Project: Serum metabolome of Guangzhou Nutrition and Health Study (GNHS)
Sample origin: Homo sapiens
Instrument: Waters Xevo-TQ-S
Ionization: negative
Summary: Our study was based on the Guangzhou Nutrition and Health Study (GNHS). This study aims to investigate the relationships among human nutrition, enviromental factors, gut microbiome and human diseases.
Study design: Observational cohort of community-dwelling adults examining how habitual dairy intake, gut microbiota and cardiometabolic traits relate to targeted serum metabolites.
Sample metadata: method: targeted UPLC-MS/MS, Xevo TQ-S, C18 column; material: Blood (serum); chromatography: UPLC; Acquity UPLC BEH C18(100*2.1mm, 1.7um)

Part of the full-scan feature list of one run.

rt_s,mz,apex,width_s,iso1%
213,238.000,1.2e6,5,-
218,328.000,5.1e2,1,-
228,193.698,2.6e3,2,-
